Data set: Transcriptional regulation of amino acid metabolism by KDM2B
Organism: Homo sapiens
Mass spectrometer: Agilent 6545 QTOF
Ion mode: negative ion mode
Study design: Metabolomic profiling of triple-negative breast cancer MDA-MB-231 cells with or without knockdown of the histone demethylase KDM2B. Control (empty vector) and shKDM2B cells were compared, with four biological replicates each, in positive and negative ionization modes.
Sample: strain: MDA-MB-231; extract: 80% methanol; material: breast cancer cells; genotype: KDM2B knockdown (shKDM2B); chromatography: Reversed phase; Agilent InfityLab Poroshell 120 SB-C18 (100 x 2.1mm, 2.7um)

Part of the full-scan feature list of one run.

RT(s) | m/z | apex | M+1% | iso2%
876 | 497.006 | 8.7e4 | - | -
876 | 665.044 | 7.8e4 | 27 | -
876 | 406.995 | 4.5e4 | - | -
876 | 639.069 | 3.9e4 | - | -
876 | 602.034 | 3.6e4 | - | -
877 | 587.014 | 1.5e5 | - | -
877 | 673.032 | 3.7e4 | - | -
877 | 278.057 | 3.7e4 | - | -
877 | 464.303 | 1.3e5 | 31 | -
877 | 567.008 | 8.7e4 | - | -
877 | 573.000 | 7.9e4 | - | -
877 | 577.012 | 7.0e4 | - | -
877 | 595.043 | 6.5e4 | - | -
877 | 411.008 | 5.0e4 | - | -
877 | 663.030 | 4.8e4 | - | -
877 | 394.296 | 4.6e4 | - | -
877 | 396.992 | 4.5e4 | - | -
878 | 437.004 | 9.5e4 | - | -
878 | 539.016 | 7.4e4 | - | -
878 | 282.982 | 7.1e4 | - | -
878 | 645.039 | 5.3e4 | - | -
878 | 315.182 | 5.3e4 | - | -
878 | 641.026 | 4.7e4 | - | -
878 | 458.991 | 4.6e4 | - | -
878 | 333.038 | 4.6e4 | - | -
879 | 341.179 | 1.6e5 | 24 | -
879 | 433.011 | 6.5e4 | - | -
879 | 431.014 | 6.3e4 | - | -
880 | 605.004 | 9.3e4 | - | -
880 | 419.033 | 5.4e4 | - | -
880 | 439.120 | 3.6e4 | - | -
881 | 637.012 | 8.9e4 | - | -
881 | 533.006 | 7.9e4 | - | -
881 | 707.054 | 4.6e4 | - | -
881 | 667.022 | 4.0e4 | - | -
881 | 475.001 | 7.1e4 | - | -
881 | 415.021 | 5.8e4 | - | -
881 | 627.049 | 5.1e4 | - | -
882 | 313.239 | 1.0e5 | 22 | -
882 | 416.998 | 7.3e4 | - | -
882 | 647.014 | 6.6e4 | - | -
882 | 423.240 | 6.6e4 | 25 | -
883 | 545.042 | 7.2e4 | - | -
883 | 671.036 | 5.4e4 | - | -
883 | 397.109 | 4.8e4 | 33 | -
883 | 353.136 | 5.4e4 | - | -
883 | 699.029 | 3.8e4 | - | -
884 | 370.995 | 3.5e4 | - | -
885 | 561.036 | 7.0e4 | - | -
885 | 430.995 | 6.1e4 | - | -
885 | 287.122 | 2.3e5 | - | -
885 | 394.995 | 3.9e4 | - | -
886 | 669.017 | 6.8e4 | - | -
886 | 465.018 | 6.7e4 | - | -
886 | 371.015 | 4.2e4 | - | -
886 | 679.022 | 6.9e4 | - | -
886 | 545.006 | 6.2e4 | - | -
886 | 238.037 | 3.6e4 | - | -
887 | 266.104 | 3.5e5 | 14 | -
887 | 103.023 | 9.0e4 | - | -
887 | 599.016 | 7.6e4 | 28 | -
887 | 503.014 | 7.5e4 | - | -
887 | 661.033 | 7.4e4 | - | -
887 | 729.018 | 4.9e4 | - | -
887 | 377.004 | 3.8e4 | - | -
887 | 681.017 | 3.7e4 | - | -
887 | 283.192 | 1.0e5 | 17 | -
887 | 603.008 | 5.0e4 | - | -
887 | 381.018 | 4.9e4 | - | -
888 | 329.197 | 5.1e4 | - | -
889 | 357.228 | 2.0e5 | 21 | -
889 | 609.020 | 6.8e4 | - | -
889 | 278.058 | 3.7e4 | - | -
889 | 287.223 | 1.0e5 | - | -
889 | 285.207 | 8.9e4 | - | -
889 | 725.045 | 4.6e4 | - | -
890 | 163.039 | 6.0e4 | - | -
890 | 671.036 | 3.5e4 | - | -
891 | 679.061 | 6.7e4 | - | -
891 | 467.281 | 4.9e4 | - | -
891 | 625.052 | 4.9e4 | - | -
891 | 201.149 | 4.5e4 | - | -
891 | 657.060 | 4.2e4 | - | -
891 | 334.995 | 4.0e4 | - | -
891 | 370.995 | 3.7e4 | - | -
892 | 683.034 | 7.9e4 | - | -
892 | 343.213 | 5.0e4 | - | -
893 | 481.131 | 3.2e5 | 39 | 7
893 | 533.006 | 7.4e4 | - | -
893 | 561.018 | 6.7e4 | - | -
893 | 647.055 | 6.5e4 | - | -
893 | 511.002 | 6.5e4 | - | -
893 | 471.008 | 6.2e4 | - | -
893 | 321.211 | 5.2e4 | - | -
893 | 477.018 | 5.1e4 | - | -
893 | 418.996 | 5.0e4 | - | -
893 | 622.995 | 3.7e4 | - | -
893 | 507.007 | 6.3e4 | - | -
893 | 543.008 | 6.0e4 | - | -
893 | 431.014 | 5.4e4 | - | -
893 | 463.021 | 5.4e4 | - | -
893 | 489.017 | 5.2e4 | - | -
893 | 335.073 | 4.7e4 | - | -
893 | 659.055 | 3.8e4 | - | -
893 | 278.052 | 3.6e4 | - | -
893 | 249.153 | 6.2e4 | - | -
893 | 553.013 | 5.8e4 | - | -
893 | 497.025 | 5.7e4 | - | -
893 | 639.028 | 3.8e4 | - | -
894 | 697.050 | 6.6e4 | - | -
894 | 547.003 | 5.8e4 | - | -
894 | 459.009 | 3.9e4 | - | -
894 | 475.001 | 5.8e4 | - | -
894 | 444.993 | 4.7e4 | - | -
895 | 285.126 | 2.1e5 | 21 | -
895 | 502.995 | 6.5e4 | - | -
895 | 215.165 | 3.7e4 | - | -
895 | 256.985 | 3.5e4 | - | -
895 | 715.041 | 7.4e4 | 24 | -
895 | 311.223 | 7.2e4 | - | -
895 | 545.024 | 5.4e4 | - | -
895 | 593.026 | 4.9e4 | - | -
897 | 540.993 | 6.2e4 | - | -
897 | 500.999 | 5.5e4 | - | -
897 | 571.022 | 5.3e4 | - | -
897 | 353.180 | 4.3e4 | - | -
897 | 397.011 | 3.9e4 | - | -
897 | 393.098 | 8.6e4 | 30 | -
897 | 591.028 | 5.7e4 | - | -
897 | 377.258 | 4.5e4 | - | -
897 | 524.999 | 4.2e4 | - | -
897 | 343.159 | 3.9e4 | - | -
898 | 341.179 | 9.9e4 | 26 | -
898 | 703.041 | 4.0e4 | - | -
899 | 434.990 | 5.0e4 | - | -
899 | 541.012 | 4.3e4 | - | -
899 | 191.932 | 4.1e4 | - | -
899 | 511.002 | 5.4e4 | - | -
900 | 333.080 | 9.8e4 | - | -
900 | 466.996 | 5.8e4 | - | -
900 | 161.044 | 4.8e4 | - | -
900 | 609.019 | 4.4e4 | - | -
900 | 625.033 | 4.2e4 | - | -
900 | 757.050 | 3.9e4 | - | -
900 | 617.004 | 6.3e4 | - | -
900 | 488.999 | 5.3e4 | - | -
900 | 463.002 | 5.1e4 | - | -
900 | 622.995 | 4.2e4 | - | -
901 | 733.030 | 5.8e4 | 30 | -
901 | 543.028 | 5.7e4 | - | -
901 | 593.044 | 5.3e4 | - | -
901 | 540.992 | 5.2e4 | - | -
901 | 415.021 | 4.8e4 | - | -
901 | 667.022 | 3.6e4 | - | -
901 | 311.132 | 1.1e5 | - | -
901 | 687.005 | 5.4e4 | - | -
901 | 501.000 | 5.3e4 | - | -
901 | 184.983 | 4.9e4 | - | -
901 | 374.990 | 3.7e4 | - | -
902 | 162.982 | 7.6e4 | - | -
902 | 531.008 | 6.4e4 | - | -
902 | 589.032 | 5.2e4 | - | -
902 | 503.016 | 5.1e4 | - | -
902 | 478.996 | 4.4e4 | - | -
902 | 357.229 | 4.1e4 | - | -
903 | 451.003 | 4.9e4 | - | -
903 | 661.033 | 4.9e4 | - | -
903 | 364.068 | 4.1e4 | - | -
903 | 351.009 | 5.8e4 | - | -
903 | 241.181 | 4.1e4 | - | -
904 | 287.223 | 7.6e4 | 18 | -
904 | 173.027 | 1.5e5 | - | -
904 | 533.006 | 5.7e4 | - | -
904 | 497.006 | 5.3e4 | - | -
904 | 351.185 | 4.8e4 | - | -
904 | 146.011 | 4.2e4 | - | -
904 | 509.024 | 3.9e4 | - | -
905 | 565.050 | 5.8e4 | - | -
905 | 459.009 | 4.1e4 | - | -
907 | 103.023 | 7.8e4 | - | -
907 | 345.169 | 5.8e4 | - | -
907 | 160.975 | 4.9e4 | - | -
907 | 278.052 | 4.1e4 | - | -
907 | 621.019 | 3.8e4 | - | -
907 | 423.112 | 3.5e4 | - | -
907 | 269.131 | 2.7e5 | 16 | -
907 | 695.034 | 4.9e4 | - | -
907 | 775.041 | 4.0e4 | - | -
908 | 215.165 | 2.5e5 | 15 | -
908 | 285.207 | 1.2e5 | 19 | -
908 | 483.109 | 7.3e4 | 32 | -
908 | 296.617 | 4.8e4 | - | -
909 | 498.291 | 2.9e5 | 27 | -
909 | 761.026 | 3.9e4 | - | -
909 | 343.213 | 2.2e5 | 25 | -
909 | 243.196 | 1.1e5 | - | -
909 | 497.025 | 4.8e4 | - | -
909 | 479.015 | 4.2e4 | - | -
910 | 540.992 | 4.7e4 | - | -
910 | 419.032 | 4.7e4 | - | -
910 | 431.015 | 4.6e4 | - | -
910 | 489.017 | 4.5e4 | - | -
910 | 284.223 | 4.0e4 | - | -
910 | 371.015 | 3.6e4 | - | -
910 | 233.155 | 3.4e5 | 13 | -
910 | 647.055 | 4.9e4 | - | -
910 | 743.036 | 4.4e4 | - | -
910 | 765.039 | 4.0e4 | - | -
911 | 447.086 | 1.4e5 | - | -
911 | 577.012 | 5.1e4 | - | -
911 | 611.034 | 4.1e4 | - | -
911 | 625.009 | 3.9e4 | - | -
911 | 681.017 | 3.9e4 | - | -
911 | 461.080 | 1.9e5 | 32 | 32
911 | 493.091 | 1.6e5 | 28 | -
911 | 538.117 | 5.6e4 | - | -
911 | 617.004 | 5.3e4 | - | -
911 | 584.998 | 4.4e4 | - | -
911 | 509.005 | 4.1e4 | - | -
911 | 278.058 | 3.8e4 | - | -
912 | 525.031 | 6.2e4 | - | -
912 | 751.019 | 3.9e4 | - | -
912 | 435.008 | 4.8e4 | - | -
912 | 448.089 | 4.0e4 | - | -
912 | 415.002 | 3.6e4 | - | -
914 | 729.054 | 3.6e4 | - | -
914 | 469.029 | 5.4e4 | - | -
915 | 701.022 | 6.8e4 | - | -
915 | 557.006 | 4.5e4 | - | -
915 | 497.025 | 4.3e4 | - | -
915 | 723.027 | 3.7e4 | - | -
915 | 749.025 | 3.5e4 | - | -
915 | 711.028 | 6.3e4 | - | -
915 | 513.018 | 5.2e4 | - | -
915 | 593.026 | 4.0e4 | - | -
915 | 627.027 | 3.5e4 | - | -
916 | 311.223 | 8.5e4 | - | -
916 | 547.003 | 5.1e4 | - | -
916 | 515.015 | 5.1e4 | - | -
916 | 719.013 | 4.9e4 | - | -
916 | 655.000 | 4.7e4 | - | -
916 | 621.037 | 4.0e4 | - | -
916 | 575.034 | 3.8e4 | - | -
917 | 283.192 | 9.0e4 | - | -
917 | 340.188 | 8.5e4 | - | -
917 | 483.008 | 6.2e4 | - | -
917 | 565.049 | 4.4e4 | - | -
917 | 761.027 | 4.1e4 | - | -
917 | 621.018 | 3.5e4 | - | -
917 | 163.039 | 6.2e4 | - | -
917 | 615.048 | 5.7e4 | - | -
917 | 563.034 | 5.1e4 | - | -
917 | 595.042 | 4.1e4 | - | -
917 | 797.044 | 3.9e4 | - | -
917 | 413.005 | 3.9e4 | - | -
918 | 355.195 | 7.4e4 | 25 | -
918 | 747.047 | 4.8e4 | - | -
918 | 243.160 | 4.6e4 | - | -
918 | 591.028 | 4.1e4 | - | -
919 | 525.018 | 4.7e4 | - | -
919 | 247.170 | 4.3e4 | - | -
919 | 645.038 | 4.2e4 | - | -
919 | 327.218 | 4.2e4 | - | -
919 | 541.012 | 3.9e4 | - | -
919 | 489.017 | 3.4e4 | - | -
920 | 385.011 | 3.8e4 | - | -
921 | 283.001 | 3.8e4 | - | -
921 | 545.006 | 4.3e4 | - | -
921 | 535.021 | 4.1e4 | - | -
921 | 477.018 | 3.9e4 | - | -
921 | 609.019 | 3.9e4 | - | -
921 | 499.002 | 3.9e4 | - | -
921 | 571.021 | 3.6e4 | - | -
921 | 611.034 | 3.5e4 | - | -
923 | 409.108 | 5.7e4 | - | -
923 | 445.011 | 3.5e4 | - | -
924 | 498.291 | 6.5e4 | 31 | -
924 | 393.018 | 3.5e4 | - | -
924 | 779.053 | 4.6e4 | - | -
924 | 713.022 | 4.5e4 | - | -
924 | 545.024 | 4.0e4 | - | -
924 | 584.999 | 4.0e4 | - | -
925 | 589.011 | 3.9e4 | - | -
925 | 493.011 | 3.8e4 | - | -
925 | 575.016 | 4.1e4 | - | -
925 | 503.014 | 4.1e4 | - | -
925 | 579.009 | 3.8e4 | - | -
925 | 501.037 | 3.7e4 | - | -
926 | 563.014 | 4.8e4 | - | -
926 | 160.975 | 4.4e4 | - | -
926 | 341.179 | 2.4e5 | 18 | -
926 | 201.022 | 3.6e4 | - | -
927 | 603.009 | 3.7e4 | - | -
927 | 565.012 | 3.9e4 | - | -
927 | 761.026 | 3.5e4 | - | -
928 | 448.307 | 2.4e5 | 27 | -
928 | 645.017 | 3.9e4 | - | -
928 | 543.008 | 3.8e4 | - | -
929 | 287.223 | 6.2e4 | - | -
929 | 267.160 | 6.1e4 | - | -
929 | 467.015 | 4.3e4 | - | -
929 | 611.034 | 3.7e4 | - | -
929 | 613.010 | 4.9e4 | - | -
929 | 679.021 | 4.6e4 | - | -
930 | 572.999 | 4.0e4 | - | -
931 | 305.187 | 1.5e5 | - | -
931 | 262.182 | 7.0e4 | - | -
931 | 255.233 | 5.4e4 | - | -
931 | 557.025 | 4.1e4 | - | -
931 | 551.014 | 4.1e4 | - | -
931 | 495.028 | 3.7e4 | - | -
931 | 499.021 | 3.7e4 | - | -
932 | 441.098 | 1.8e5 | 28 | -
932 | 579.029 | 4.1e4 | - | -
932 | 146.030 | 3.6e4 | - | -
932 | 453.287 | 1.8e5 | 30 | -
933 | 407.281 | 7.0e4 | 30 | -
933 | 453.099 | 8.1e4 | 28 | -
934 | 551.034 | 4.5e4 | - | -
934 | 413.005 | 3.4e4 | - | -
934 | 256.192 | 4.3e4 | - | -
934 | 509.005 | 3.7e4 | - | -
935 | 103.023 | 8.1e4 | - | -
935 | 215.165 | 5.0e4 | - | -
935 | 499.003 | 4.0e4 | - | -
935 | 469.094 | 3.3e5 | 32 | -
935 | 293.180 | 6.6e4 | - | -
936 | 615.008 | 3.9e4 | - | -
936 | 533.006 | 4.2e4 | - | -
936 | 579.009 | 3.9e4 | - | -
937 | 547.021 | 3.9e4 | - | -
937 | 283.137 | 3.8e4 | - | -
938 | 409.094 | 5.2e4 | - | -
938 | 847.039 | 3.7e4 | - | -
939 | 363.088 | 3.1e5 | 27 | -
939 | 829.049 | 4.3e4 | - | -
939 | 315.254 | 1.1e5 | 28 | -
940 | 357.175 | 4.0e4 | - | -
940 | 777.037 | 3.6e4 | - | -
941 | 201.022 | 4.0e4 | - | -
941 | 341.164 | 2.8e5 | 18 | 29
941 | 234.186 | 7.0e4 | - | -
941 | 385.011 | 3.8e4 | - | -
941 | 357.228 | 3.5e4 | - | -
942 | 313.239 | 1.4e5 | 20 | -
942 | 553.012 | 3.7e4 | - | -
943 | 287.223 | 2.3e5 | 22 | -
943 | 250.057 | 1.7e5 | - | -
943 | 102.955 | 7.5e4 | - | -
943 | 679.020 | 3.9e4 | - | -
943 | 417.017 | 3.7e4 | - | -
944 | 435.008 | 3.8e4 | - | -
944 | 825.038 | 3.5e4 | - | -
944 | 833.023 | 4.4e4 | - | -
946 | 451.002 | 4.4e4 | - | -
946 | 815.032 | 4.3e4 | - | -
947 | 257.212 | 8.0e4 | - | -
947 | 579.029 | 3.8e4 | - | -
947 | 459.065 | 1.6e5 | 27 | 30
947 | 311.223 | 5.6e4 | - | -
947 | 604.331 | 5.3e4 | - | -
947 | 783.026 | 3.6e4 | - | -
947 | 595.022 | 3.4e4 | - | -
949 | 229.181 | 2.3e5 | 16 | -
950 | 865.028 | 4.2e4 | - | -
950 | 419.033 | 4.2e4 | - | -
952 | 235.170 | 1.8e5 | 18 | -
952 | 470.088 | 1.6e5 | 27 | -
952 | 349.180 | 5.1e4 | - | -
952 | 273.127 | 4.5e4 | - | -
952 | 348.185 | 3.8e4 | - | -
952 | 525.018 | 3.4e4 | - | -
953 | 291.160 | 2.6e5 | 18 | -
954 | 343.213 | 4.6e4 | - | -
954 | 467.015 | 3.7e4 | - | -
954 | 521.006 | 3.6e4 | - | -
955 | 451.039 | 4.1e4 | - | -
956 | 241.181 | 7.2e4 | - | -
957 | 102.956 | 8.1e4 | - | -
957 | 533.007 | 3.7e4 | - | -
958 | 329.234 | 5.5e4 | - | -
958 | 577.012 | 3.9e4 | - | -
959 | 315.254 | 2.2e5 | 23 | -
960 | 269.213 | 3.5e5 | - | -
960 | 327.218 | 5.0e4 | - | -
962 | 371.172 | 6.2e4 | - | -
962 | 283.001 | 3.5e4 | - | -
962 | 291.160 | 2.9e5 | 22 | -
962 | 333.135 | 1.3e5 | - | -
962 | 160.975 | 5.2e4 | - | -
963 | 449.006 | 4.0e4 | - | -
964 | 307.159 | 1.4e5 | - | -
966 | 311.223 | 6.0e4 | 30 | -
966 | 499.021 | 3.5e4 | - | -
966 | 355.195 | 4.5e4 | - | -
967 | 439.119 | 1.9e5 | 34 | -
970 | 182.896 | 3.4e4 | - | -
970 | 349.056 | 6.9e4 | - | -
971 | 317.187 | 1.1e5 | 22 | -
971 | 313.158 | 7.9e4 | - | -
